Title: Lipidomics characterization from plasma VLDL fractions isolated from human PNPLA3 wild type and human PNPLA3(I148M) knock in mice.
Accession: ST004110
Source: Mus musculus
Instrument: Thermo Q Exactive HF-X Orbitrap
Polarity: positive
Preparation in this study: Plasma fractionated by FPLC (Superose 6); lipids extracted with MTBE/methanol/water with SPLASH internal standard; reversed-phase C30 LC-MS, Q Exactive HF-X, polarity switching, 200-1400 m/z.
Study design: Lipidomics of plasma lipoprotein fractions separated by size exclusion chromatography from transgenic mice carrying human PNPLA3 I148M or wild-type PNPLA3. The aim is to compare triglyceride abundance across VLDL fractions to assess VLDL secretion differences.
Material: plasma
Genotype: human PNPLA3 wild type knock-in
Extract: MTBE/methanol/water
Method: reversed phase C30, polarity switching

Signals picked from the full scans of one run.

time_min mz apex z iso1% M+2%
25.40 252.1443 3.2e6 1 9 -
25.40 221.1398 3.1e6 1 10 -
25.40 207.1242 2.1e6 1 11 -
25.40 238.1663 1.7e6 - - -
25.40 339.2138 1.3e6 - - -
25.40 337.2344 1.3e6 1 19 -
25.40 365.2407 1.3e6 - - -
25.40 265.2134 1.3e6 - - -
25.40 337.1982 1.2e6 1 18 -
25.40 254.1612 1.1e6 - - -
25.40 345.2759 1.1e6 - - -
25.40 295.1875 1.0e6 1 20 -
25.40 321.2031 9.7e5 - - -
25.40 293.1719 8.5e5 - - -
25.40 283.1875 7.6e5 - - -
25.40 307.1876 7.2e5 - - -
25.40 265.1771 6.3e5 - - -
25.40 427.2416 6.3e5 - - -
25.40 349.2342 5.8e5 - - -
25.40 309.1666 5.7e5 - - -
25.40 289.1164 5.2e5 - - -
25.40 272.9443 5.1e5 - - -
25.40 443.2365 5.0e5 - - -
25.40 409.2307 4.9e5 - - -
25.40 268.1768 4.8e5 - - -
25.42 209.1762 4.9e7 1 12 -
25.42 323.2188 1.7e6 1 19 -
25.42 331.2602 1.3e6 1 19 -
25.42 246.1013 9.2e5 1 27 -
25.42 213.1709 8.2e5 - - -
25.42 353.2294 8.1e5 - - -
25.42 210.1734 7.7e5 - - -
25.42 249.1545 7.3e5 - - -
25.42 379.2202 5.7e5 - - -
25.42 222.1351 5.3e5 - - -
25.43 230.1238 1.6e6 - - -
25.43 253.1769 1.1e6 - - -
25.43 224.1507 9.8e5 - - -
25.43 295.2240 7.1e5 - - -
25.43 211.0927 6.2e5 - - -
25.43 301.2231 5.1e5 - - -
25.43 269.2334 5.0e5 - - -
25.45 243.1564 2.0e6 - - -
25.45 261.0657 8.1e5 - - -
25.45 362.1507 7.4e5 - - -
25.45 281.2334 6.0e5 - - -
25.45 398.3027 5.9e5 - - -
25.45 235.1917 5.4e5 - - -
25.45 347.2302 5.2e5 - - -
25.45 347.2552 4.8e5 - - -
25.46 215.1616 8.6e5 - - -
25.46 229.1659 5.0e5 - - -
25.47 573.9005 1.9e6 - - -
25.47 225.1460 8.8e5 - - -
25.47 379.0137 8.7e5 - - -
25.49 255.2178 2.9e6 1 16 -
25.49 333.2395 1.5e6 1 16 -
25.49 255.1563 1.1e6 - - -
25.49 271.1876 8.6e5 - - -
25.50 239.1866 1.3e7 1 12 -
25.50 235.1302 2.0e6 1 11 -
25.50 267.1927 1.7e6 1 16 -
25.50 267.2179 9.0e5 1 15 -
25.50 293.2083 5.6e5 - - -
25.50 314.1524 5.1e5 - - -
25.52 297.2032 1.7e6 1 14 -
25.52 203.1504 1.1e6 - - -
25.52 249.1459 7.6e5 - - -
25.53 241.2022 4.9e6 1 13 -
25.53 265.2386 1.1e6 1 14 -
25.53 257.1720 1.1e6 - - -
25.53 221.1761 9.9e5 - - -
25.53 335.2552 7.3e5 1 22 -
25.55 226.1678 1.0e6 - - -
25.55 275.1231 8.2e5 - - -
25.58 225.1710 6.8e7 1 12 -
25.64 245.1720 2.8e6 1 10 -
25.64 227.1865 1.7e6 1 13 -
25.64 251.2230 1.0e6 - - -
25.67 227.1614 1.2e6 1 11 -
25.68 287.1824 5.4e5 - - -
25.68 212.1200 4.9e5 - - -
25.70 227.0702 2.1e6 - - -
25.75 211.1166 6.4e6 - - -
25.77 245.0543 7.0e5 - - -
25.77 218.0714 5.6e5 - - -
25.80 379.0136 7.9e5 - - -
25.80 242.0348 6.9e5 - - -
25.80 261.0657 6.0e5 - - -
25.81 208.0395 1.4e6 - - -
25.98 223.0700 9.5e5 - - -
27.23 242.0349 9.2e5 1 7 -
27.23 379.0138 5.8e5 - - -
27.23 261.0659 5.2e5 - - -
